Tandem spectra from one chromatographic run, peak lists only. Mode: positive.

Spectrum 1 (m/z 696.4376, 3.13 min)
[
107.085 , 33
160.164 , 24
167.119 , 39
171.982 , 27
177.054 , 28
180.227 , 34
223.093 , 25
249.131 , 32
265.113 , 28
309.197 , 28
327.175 , 32
327.222 , 24
359.151 , 29
367.194 , 25
427.043 , 27
442.093 , 30
442.211 , 25
445.195 , 29
457.128 , 29
478.097 , 32
482.161 , 27
493.112 , 26
525.156 , 24
569.108 , 31
571.694 , 27
587.219 , 27
600.190 , 27
600.644 , 31
600.688 , 25
652.601 , 26
656.975 , 24
679.413 , 25
680.425 , 30
681.417 , 34
684.944 , 29
696.432 , 100
]

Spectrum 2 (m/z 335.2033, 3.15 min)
[
99.084 , 24
105.069 , 15
109.861 , 22
123.116 , 19
137.059 , 15
179.035 , 17
189.126 , 20
193.104 , 27
193.124 , 17
201.114 , 23
203.010 , 15
206.126 , 11
213.148 , 17
219.066 , 15
227.052 , 16
238.750 , 16
243.038 , 24
245.064 , 18
246.146 , 18
253.073 , 14
256.832 , 18
257.196 , 13
261.831 , 27
271.096 , 14
281.178 , 16
286.054 , 13
287.082 , 15
295.098 , 31
301.152 , 13
306.066 , 23
317.028 , 19
317.202 , 13
331.118 , 16
333.083 , 12
333.161 , 37
335.202 , 100
]

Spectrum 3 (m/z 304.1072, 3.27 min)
[
105.069 , 24
118.012 , 44
121.106 , 30
131.003 , 28
135.077 , 36
143.103 , 24
147.038 , 38
150.075 , 30
152.101 , 35
164.970 , 25
175.110 , 27
175.134 , 26
185.791 , 40
189.020 , 23
204.143 , 23
211.058 , 21
222.072 , 28
229.051 , 27
235.065 , 29
244.159 , 44
247.068 , 17
247.128 , 29
258.084 , 100
259.085 , 31
267.152 , 21
267.197 , 36
268.168 , 31
269.179 , 37
270.974 , 24
274.050 , 30
285.163 , 23
285.190 , 26
285.277 , 24
287.220 , 36
288.057 , 31
302.138 , 40
]

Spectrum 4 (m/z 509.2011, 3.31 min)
[
107.096 , 10
110.032 , 12
124.012 , 11
140.055 , 18
141.048 , 11
153.057 , 10
161.100 , 14
167.072 , 11
181.049 , 100
182.053 , 35
184.030 , 11
199.061 , 14
199.886 , 11
200.072 , 13
229.126 , 11
239.095 , 11
241.111 , 12
253.047 , 14
263.066 , 11
263.095 , 10
265.820 , 12
267.106 , 10
276.132 , 14
283.079 , 11
309.116 , 11
325.104 , 34
332.883 , 11
343.103 , 42
344.099 , 18
397.149 , 10
419.151 , 16
431.868 , 12
453.124 , 13
459.151 , 10
507.238 , 16
507.301 , 18
]

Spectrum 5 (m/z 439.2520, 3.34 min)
[
105.038 , 18
107.050 , 17
110.973 , 20
166.090 , 26
177.114 , 17
201.126 , 18
210.120 , 22
211.108 , 19
224.111 , 17
232.126 , 47
254.138 , 21
264.093 , 19
265.152 , 19
267.090 , 20
274.178 , 20
277.159 , 21
311.040 , 17
320.860 , 16
325.055 , 16
349.159 , 19
367.049 , 23
377.083 , 19
379.142 , 20
384.231 , 20
386.227 , 18
395.089 , 18
395.247 , 22
396.693 , 23
406.158 , 23
418.715 , 23
420.203 , 20
428.262 , 21
428.764 , 19
436.776 , 19
437.209 , 27
439.248 , 100
]

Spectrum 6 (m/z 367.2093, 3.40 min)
[
102.057 , 12
123.050 , 9
148.092 , 7
155.038 , 9
167.067 , 10
185.049 , 10
193.085 , 9
207.105 , 9
209.114 , 8
213.131 , 9
222.120 , 8
223.102 , 11
227.136 , 9
227.163 , 9
235.746 , 8
251.125 , 30
252.135 , 12
252.159 , 9
261.104 , 8
263.121 , 10
265.003 , 10
282.802 , 8
293.141 , 8
305.189 , 8
309.166 , 21
325.058 , 8
331.226 , 8
339.085 , 9
341.150 , 8
349.107 , 7
360.049 , 9
360.132 , 8
365.028 , 10
365.145 , 15
365.189 , 17
367.210 , 100
]

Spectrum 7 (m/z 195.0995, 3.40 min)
[
103.948 , 31
113.964 , 36
121.065 , 29
125.101 , 28
135.074 , 32
136.076 , 31
179.064 , 32
193.005 , 26
195.098 , 100
]

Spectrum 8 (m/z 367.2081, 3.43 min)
[
80.022 , 10
101.858 , 14
132.055 , 13
142.076 , 12
165.159 , 10
172.069 , 10
175.071 , 10
192.908 , 10
205.048 , 11
207.096 , 11
209.071 , 10
223.076 , 11
223.129 , 12
225.116 , 12
231.137 , 10
233.108 , 9
235.075 , 9
251.127 , 51
251.171 , 15
252.156 , 13
279.166 , 11
291.153 , 10
293.141 , 23
293.207 , 12
298.070 , 9
309.171 , 20
310.166 , 10
321.106 , 9
329.050 , 12
337.109 , 13
346.098 , 12
349.199 , 10
351.241 , 14
365.129 , 23
365.194 , 42
367.209 , 100
]

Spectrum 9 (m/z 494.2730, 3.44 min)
[
133.088 , 23
144.080 , 15
177.093 , 14
177.112 , 17
187.128 , 16
188.105 , 18
221.138 , 19
263.147 , 16
265.168 , 88
276.149 , 16
277.085 , 16
287.171 , 16
309.183 , 27
313.108 , 14
347.109 , 15
353.218 , 21
371.202 , 16
398.244 , 15
430.191 , 18
447.230 , 14
450.279 , 14
450.738 , 15
461.756 , 14
464.171 , 18
483.282 , 40
483.781 , 15
484.275 , 14
487.801 , 18
491.261 , 22
491.785 , 99
492.251 , 25
492.292 , 34
492.542 , 18
494.272 , 100
]

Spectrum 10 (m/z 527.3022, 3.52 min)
[
127.076 , 14
184.038 , 15
210.123 , 14
221.143 , 17
223.060 , 18
232.125 , 26
276.166 , 18
277.158 , 18
280.078 , 17
281.158 , 14
305.165 , 18
317.706 , 17
320.201 , 18
325.371 , 18
330.097 , 24
339.217 , 16
407.206 , 15
410.260 , 18
427.261 , 14
429.172 , 14
430.244 , 16
439.299 , 14
439.541 , 17
452.252 , 15
454.091 , 14
484.806 , 17
489.486 , 19
490.808 , 16
513.248 , 14
514.065 , 16
521.732 , 14
523.912 , 19
524.831 , 33
525.174 , 19
525.329 , 27
527.304 , 100
]

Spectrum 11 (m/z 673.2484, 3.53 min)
[
108.035 , 11
110.038 , 12
119.089 , 11
125.027 , 14
125.074 , 14
138.047 , 15
167.085 , 11
174.955 , 15
177.055 , 16
181.050 , 100
182.053 , 28
199.061 , 21
207.136 , 11
209.080 , 11
249.128 , 12
283.100 , 11
313.087 , 18
313.146 , 12
316.186 , 11
329.104 , 12
331.202 , 11
343.104 , 40
359.717 , 13
421.170 , 20
461.148 , 12
491.081 , 11
570.947 , 11
572.884 , 16
608.959 , 14
615.854 , 13
630.254 , 11
648.358 , 14
660.515 , 11
667.854 , 12
669.862 , 11
670.717 , 12
]

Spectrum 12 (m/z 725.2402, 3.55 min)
[
105.038 , 32
133.063 , 24
147.082 , 32
149.189 , 25
159.116 , 23
193.082 , 30
199.068 , 28
229.114 , 23
231.140 , 28
253.101 , 30
273.111 , 28
286.021 , 23
299.070 , 23
301.115 , 33
301.153 , 27
342.100 , 30
351.174 , 30
370.152 , 35
388.190 , 28
395.105 , 26
425.149 , 24
431.240 , 23
461.162 , 27
475.108 , 25
490.002 , 33
542.949 , 36
574.352 , 28
593.161 , 24
637.404 , 38
660.183 , 28
663.182 , 33
668.214 , 38
689.687 , 30
690.042 , 28
705.375 , 27
725.245 , 100
]

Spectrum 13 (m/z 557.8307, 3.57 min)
[
102.063 , 43
117.087 , 46
124.082 , 95
164.099 , 41
177.115 , 74
199.124 , 51
204.128 , 52
221.138 , 100
222.131 , 44
234.145 , 40
240.037 , 41
254.138 , 49
265.164 , 68
272.191 , 39
276.152 , 55
287.181 , 48
299.208 , 41
309.186 , 61
331.212 , 39
340.167 , 50
347.176 , 40
350.193 , 39
371.235 , 49
398.042 , 43
406.238 , 48
437.234 , 39
450.050 , 46
492.688 , 46
517.318 , 43
524.362 , 40
527.918 , 77
538.326 , 43
544.512 , 41
549.222 , 41
549.321 , 55
557.824 , 67
]

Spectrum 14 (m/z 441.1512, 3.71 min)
[
109.067 , 32
121.098 , 37
123.160 , 37
124.082 , 45
133.087 , 100
144.076 , 52
146.094 , 45
166.090 , 42
177.111 , 45
179.000 , 35
193.140 , 34
199.124 , 42
210.123 , 42
219.084 , 31
221.139 , 46
235.135 , 45
254.138 , 34
296.042 , 31
309.193 , 32
331.186 , 31
341.066 , 34
362.136 , 42
387.214 , 38
404.191 , 31
405.224 , 31
415.342 , 34
416.109 , 35
424.259 , 34
425.867 , 32
438.230 , 47
439.221 , 32
439.263 , 47
439.540 , 30
441.151 , 77
]

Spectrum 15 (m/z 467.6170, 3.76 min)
[
102.069 , 24
133.086 , 100
140.072 , 25
155.101 , 49
166.091 , 27
177.114 , 70
188.101 , 25
199.123 , 42
221.136 , 29
222.140 , 24
232.130 , 45
242.157 , 28
243.153 , 72
265.166 , 46
266.164 , 25
271.096 , 24
295.683 , 24
296.196 , 24
301.843 , 27
309.214 , 24
310.188 , 28
316.841 , 53
328.205 , 25
331.214 , 25
353.209 , 25
445.258 , 24
447.684 , 31
457.719 , 30
461.921 , 29
465.244 , 65
]

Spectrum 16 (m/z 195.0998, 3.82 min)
[
97.038 , 30
117.145 , 29
131.003 , 31
133.100 , 23
135.000 , 25
148.104 , 24
148.982 , 27
154.968 , 31
162.107 , 29
170.961 , 28
171.068 , 31
195.098 , 100
]

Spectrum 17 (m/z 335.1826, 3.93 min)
[
128.990 , 8
140.062 , 10
151.006 , 12
160.966 , 16
181.096 , 21
193.085 , 15
202.021 , 12
206.129 , 16
212.043 , 11
231.103 , 10
231.948 , 10
232.245 , 12
244.986 , 10
260.082 , 17
269.055 , 17
273.013 , 9
289.143 , 14
320.193 , 15
332.187 , 10
333.083 , 10
333.160 , 10
333.209 , 13
335.182 , 100
]

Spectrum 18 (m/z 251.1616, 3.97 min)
[
127.076 , 17
145.097 , 15
172.100 , 13
193.046 , 13
201.137 , 6
208.140 , 11
221.091 , 17
232.082 , 10
233.152 , 24
234.224 , 15
249.148 , 31
251.164 , 100
]

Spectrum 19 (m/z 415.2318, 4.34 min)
[
97.077 , 19
97.105 , 13
125.099 , 24
137.895 , 13
149.092 , 12
149.133 , 11
167.070 , 10
171.107 , 14
176.107 , 8
189.039 , 11
191.061 , 10
209.123 , 13
221.109 , 9
223.094 , 14
227.144 , 16
228.132 , 11
237.099 , 11
251.101 , 9
257.049 , 12
293.211 , 14
306.139 , 11
349.687 , 9
355.063 , 13
355.153 , 10
357.162 , 9
361.251 , 12
369.092 , 9
377.234 , 11
377.260 , 10
378.662 , 12
380.244 , 9
397.215 , 13
413.158 , 15
413.209 , 11
413.280 , 11
415.233 , 100
]

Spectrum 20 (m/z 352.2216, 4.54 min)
[
124.123 , 74
125.060 , 53
127.076 , 82
132.043 , 60
139.028 , 90
171.026 , 50
171.065 , 52
182.040 , 76
185.006 , 69
208.818 , 63
212.063 , 47
235.093 , 34
254.134 , 73
265.120 , 58
267.152 , 16
267.806 , 63
291.163 , 32
292.203 , 37
293.170 , 76
295.143 , 44
295.208 , 71
304.147 , 52
305.137 , 66
317.167 , 65
330.371 , 44
335.221 , 100
335.277 , 50
342.785 , 84
348.910 , 40
350.234 , 50
350.283 , 42
]

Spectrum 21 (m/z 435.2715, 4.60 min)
[
105.132 , 11
124.079 , 15
133.081 , 15
134.086 , 12
141.089 , 13
143.084 , 12
143.110 , 12
161.082 , 13
167.078 , 9
177.117 , 12
202.962 , 15
222.998 , 14
263.169 , 18
274.204 , 11
297.181 , 15
299.163 , 10
309.166 , 15
319.116 , 20
356.196 , 10
362.114 , 11
364.925 , 11
365.226 , 8
371.267 , 17
372.169 , 15
376.991 , 11
383.226 , 9
389.147 , 15
391.089 , 13
391.250 , 17
404.208 , 9
410.655 , 11
416.247 , 11
421.129 , 14
433.168 , 9
433.253 , 40
435.274 , 100
]

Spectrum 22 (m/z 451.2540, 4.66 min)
[
124.088 , 34
135.081 , 28
177.107 , 38
191.143 , 36
207.136 , 32
221.115 , 27
279.160 , 58
285.103 , 79
293.180 , 19
300.918 , 22
331.165 , 24
333.178 , 25
351.263 , 31
352.211 , 22
355.217 , 27
363.171 , 29
373.441 , 30
376.215 , 25
377.161 , 29
387.010 , 27
391.281 , 25
399.258 , 22
415.233 , 25
416.280 , 37
421.154 , 27
421.677 , 23
422.167 , 24
432.243 , 27
433.271 , 24
435.304 , 23
436.238 , 32
437.282 , 21
448.257 , 30
449.155 , 22
449.252 , 100
449.316 , 37
]

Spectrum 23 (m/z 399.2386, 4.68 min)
[
75.005 , 32
111.061 , 30
126.028 , 21
127.081 , 30
137.055 , 28
227.124 , 25
233.153 , 26
259.323 , 10
275.009 , 28
289.150 , 33
291.014 , 26
291.183 , 30
291.357 , 29
298.029 , 3
327.208 , 24
337.098 , 33
347.833 , 14
349.301 , 13
352.185 , 22
353.228 , 25
358.148 , 27
361.255 , 26
361.296 , 19
367.935 , 38
369.134 , 19
379.177 , 15
382.245 , 27
397.219 , 22
397.270 , 34
397.363 , 38
399.240 , 100
]

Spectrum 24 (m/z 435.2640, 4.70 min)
[
107.865 , 53
151.045 , 45
167.114 , 45
199.119 , 74
208.074 , 48
213.096 , 63
214.099 , 53
215.102 , 47
219.022 , 47
240.229 , 50
277.178 , 50
290.854 , 50
293.170 , 51
303.149 , 62
320.197 , 51
328.169 , 59
334.148 , 64
336.262 , 52
346.228 , 48
353.105 , 60
373.095 , 47
379.259 , 52
392.140 , 56
399.286 , 53
400.244 , 48
401.125 , 47
406.183 , 51
411.232 , 62
413.260 , 53
417.222 , 48
417.267 , 55
419.290 , 48
429.122 , 57
432.233 , 51
433.257 , 100
433.706 , 55
]

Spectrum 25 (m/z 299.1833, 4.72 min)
[
95.055 , 4
105.069 , 4
109.103 , 6
135.003 , 3
137.055 , 5
137.106 , 5
145.100 , 6
148.192 , 2
153.182 , 4
163.074 , 5
205.019 , 6
207.168 , 3
207.916 , 3
233.032 , 4
239.235 , 3
240.127 , 3
240.232 , 22
240.920 , 2
245.148 , 5
246.121 , 6
251.098 , 1
255.027 , 5
257.248 , 5
265.175 , 8
267.162 , 5
269.035 , 6
275.088 , 6
275.247 , 3
279.170 , 3
284.267 , 3
293.927 , 5
297.153 , 4
297.239 , 3
299.183 , 100
]

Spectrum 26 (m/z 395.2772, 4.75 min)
[
95.088 , 50
97.975 , 24
119.082 , 30
125.060 , 29
125.105 , 43
149.097 , 30
151.008 , 35
155.105 , 36
169.121 , 31
177.130 , 42
183.118 , 37
201.162 , 24
205.119 , 61
220.104 , 41
245.049 , 49
251.133 , 49
280.271 , 29
285.103 , 33
295.144 , 39
295.228 , 40
305.262 , 32
313.192 , 29
325.198 , 28
332.949 , 34
335.171 , 44
359.251 , 48
360.169 , 39
375.038 , 31
376.187 , 37
377.205 , 50
377.259 , 47
378.264 , 24
379.293 , 38
386.658 , 49
393.231 , 100
393.275 , 33
]

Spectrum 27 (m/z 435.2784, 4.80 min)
[
121.038 , 40
147.959 , 44
155.072 , 36
171.101 , 48
181.088 , 52
207.096 , 39
213.948 , 47
241.142 , 37
245.086 , 32
245.260 , 41
267.145 , 51
280.954 , 37
282.705 , 33
293.115 , 53
315.100 , 46
319.179 , 36
322.223 , 32
335.180 , 44
336.177 , 37
348.921 , 46
350.100 , 48
355.006 , 44
363.174 , 34
364.142 , 52
392.207 , 34
401.236 , 35
401.838 , 34
406.680 , 58
414.260 , 36
416.234 , 35
417.262 , 47
418.222 , 38
427.207 , 46
432.259 , 50
433.207 , 35
433.253 , 100
]

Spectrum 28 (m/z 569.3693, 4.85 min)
[
97.069 , 25
130.930 , 23
133.084 , 30
164.099 , 32
165.085 , 27
167.196 , 29
169.067 , 24
177.117 , 27
187.030 , 25
193.118 , 24
214.102 , 34
223.064 , 26
226.178 , 27
230.064 , 30
251.123 , 27
259.880 , 28
316.271 , 25
324.202 , 32
350.149 , 24
375.162 , 24
379.189 , 24
410.054 , 25
412.718 , 31
413.677 , 28
433.939 , 24
476.166 , 23
482.992 , 25
491.298 , 33
498.469 , 27
524.231 , 25
527.005 , 31
543.580 , 44
558.688 , 25
566.296 , 25
567.312 , 63
569.366 , 100
]

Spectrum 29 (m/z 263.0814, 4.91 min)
[
133.051 , 14
135.007 , 14
137.096 , 16
174.994 , 11
180.080 , 19
192.072 , 12
192.991 , 14
203.041 , 18
205.068 , 10
205.093 , 15
206.075 , 17
213.174 , 4
219.084 , 14
226.139 , 13
234.075 , 17
236.073 , 19
236.095 , 16
241.049 , 16
243.214 , 23
245.070 , 16
247.247 , 15
261.070 , 20
261.130 , 31
263.081 , 100
]

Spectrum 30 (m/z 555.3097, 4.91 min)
[
95.049 , 43
125.098 , 37
132.112 , 40
135.081 , 39
146.092 , 52
153.120 , 41
164.924 , 42
166.094 , 65
183.046 , 50
193.115 , 43
199.123 , 65
206.058 , 41
245.136 , 100
292.182 , 66
299.156 , 56
337.218 , 43
349.211 , 44
370.048 , 39
370.267 , 38
377.195 , 66
379.103 , 49
380.243 , 38
386.212 , 43
398.474 , 49
465.054 , 43
467.104 , 37
505.250 , 56
519.380 , 42
520.269 , 45
521.347 , 41
524.276 , 38
543.992 , 50
553.039 , 55
553.221 , 41
553.321 , 66
555.316 , 57
]

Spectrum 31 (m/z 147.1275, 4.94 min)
[
103.954 , 44
105.954 , 61
120.114 , 95
123.966 , 67
124.965 , 64
126.968 , 64
129.120 , 89
131.062 , 64
131.963 , 72
132.070 , 72
133.072 , 100
133.960 , 66
134.096 , 61
144.992 , 84
]

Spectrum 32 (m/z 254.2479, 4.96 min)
[
94.081 , 35
97.028 , 38
159.013 , 30
183.043 , 36
196.978 , 36
208.091 , 47
224.087 , 33
224.159 , 35
224.237 , 50
225.185 , 34
252.092 , 37
254.244 , 100
]

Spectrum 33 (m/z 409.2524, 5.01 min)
[
119.083 , 26
169.051 , 35
177.022 , 40
177.804 , 35
184.092 , 33
194.124 , 44
203.140 , 35
207.100 , 39
207.134 , 42
227.169 , 29
230.248 , 43
235.169 , 36
249.153 , 40
253.149 , 31
259.034 , 45
265.048 , 30
291.197 , 36
310.297 , 38
316.239 , 22
317.209 , 26
321.152 , 31
327.233 , 31
332.343 , 45
349.185 , 34
351.114 , 27
352.219 , 35
355.213 , 31
379.011 , 35
389.234 , 41
392.215 , 30
393.229 , 35
393.274 , 50
407.174 , 35
407.202 , 48
407.245 , 98
409.259 , 100
]

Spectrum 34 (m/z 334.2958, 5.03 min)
[
116.957 , 8
149.092 , 29
151.099 , 28
194.068 , 37
202.021 , 30
238.252 , 19
241.047 , 14
245.008 , 30
250.238 , 14
252.877 , 20
261.233 , 20
262.995 , 17
263.018 , 14
263.237 , 20
277.225 , 22
277.974 , 32
284.022 , 20
287.146 , 13
292.928 , 32
292.986 , 10
293.695 , 11
295.098 , 24
296.289 , 18
305.214 , 26
316.287 , 52
316.749 , 11
319.222 , 26
320.154 , 9
332.245 , 26
332.314 , 91
334.291 , 100
]

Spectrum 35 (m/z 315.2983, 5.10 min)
[
138.135 , 33
165.159 , 29
190.805 , 25
201.976 , 20
205.176 , 35
213.174 , 21
221.029 , 32
223.093 , 24
225.218 , 23
227.058 , 22
227.204 , 34
228.199 , 25
236.101 , 37
244.062 , 30
245.220 , 24
252.231 , 42
254.249 , 65
255.036 , 30
255.246 , 23
256.258 , 30
257.135 , 35
268.262 , 24
277.175 , 32
278.189 , 26
280.271 , 33
280.758 , 24
283.184 , 27
295.201 , 29
297.221 , 22
297.249 , 28
298.274 , 59
313.055 , 24
313.167 , 23
313.222 , 32
315.299 , 100
]

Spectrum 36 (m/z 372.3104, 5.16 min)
[
141.046 , 4
149.136 , 7
152.115 , 7
163.074 , 5
171.034 , 5
186.161 , 5
192.908 , 6
200.858 , 5
207.257 , 4
223.192 , 6
225.081 , 6
252.102 , 4
253.215 , 25
254.216 , 9
267.152 , 5
276.969 , 4
280.258 , 5
293.214 , 5
295.112 , 3
298.128 , 6
300.794 , 5
300.949 , 5
311.212 , 4
313.101 , 4
313.220 , 5
314.211 , 4
317.840 , 6
332.956 , 4
334.218 , 6
335.212 , 4
345.195 , 6
353.247 , 7
357.219 , 4
365.176 , 6
370.294 , 4
372.310 , 100
]

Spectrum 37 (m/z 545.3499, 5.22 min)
[
131.007 , 71
190.887 , 59
203.109 , 49
211.102 , 58
219.125 , 62
227.935 , 60
234.964 , 69
238.950 , 67
246.034 , 71
251.117 , 66
277.185 , 51
303.086 , 58
308.260 , 52
335.211 , 55
341.162 , 51
364.970 , 53
385.223 , 55
395.184 , 60
405.280 , 67
407.201 , 49
431.231 , 48
432.120 , 73
470.128 , 89
473.283 , 77
480.981 , 48
483.092 , 64
484.107 , 49
493.310 , 49
498.473 , 62
507.363 , 56
508.502 , 71
526.502 , 85
527.004 , 56
529.354 , 55
535.513 , 75
543.328 , 100
]

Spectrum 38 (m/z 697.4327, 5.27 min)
[
107.083 , 52
205.148 , 65
219.096 , 48
237.139 , 51
264.045 , 80
294.251 , 63
305.169 , 54
332.314 , 58
347.291 , 53
349.312 , 70
359.207 , 49
361.043 , 56
389.759 , 54
390.294 , 59
393.309 , 85
409.265 , 63
439.203 , 62
441.119 , 53
496.317 , 47
505.335 , 51
507.328 , 59
509.332 , 48
511.334 , 58
524.171 , 47
547.298 , 46
585.292 , 57
603.173 , 56
665.645 , 51
683.413 , 51
690.162 , 63
693.381 , 48
694.330 , 52
694.364 , 49
694.545 , 85
695.096 , 62
695.419 , 100
]

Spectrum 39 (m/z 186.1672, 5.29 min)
[
114.091 , 44
125.098 , 35
128.105 , 42
128.949 , 26
143.181 , 26
145.071 , 57
145.105 , 100
186.170 , 52
]

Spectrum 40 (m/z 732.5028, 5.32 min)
[
75.084 , 11
157.104 , 9
168.105 , 14
177.054 , 16
211.047 , 10
222.170 , 10
251.129 , 9
254.141 , 10
258.723 , 10
282.294 , 9
283.289 , 21
283.975 , 10
300.281 , 12
313.315 , 9
318.301 , 100
318.927 , 9
319.306 , 42
320.296 , 8
332.321 , 9
403.172 , 11
433.242 , 9
461.247 , 9
481.270 , 8
577.604 , 15
588.343 , 8
615.276 , 9
623.318 , 9
633.160 , 8
643.391 , 9
644.674 , 10
648.236 , 9
696.423 , 10
714.479 , 8
728.446 , 8
729.415 , 8
730.343 , 10
]

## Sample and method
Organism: Homo sapiens
MS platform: maXis
Preparation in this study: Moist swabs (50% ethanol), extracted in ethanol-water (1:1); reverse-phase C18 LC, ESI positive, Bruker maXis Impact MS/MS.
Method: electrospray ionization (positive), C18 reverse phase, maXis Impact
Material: skin swab
Extract: ethanol-water (1:1)
Clinical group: healthy
Title: 3D molecular analysis of skin surface -man -Woman. MS/MS Data
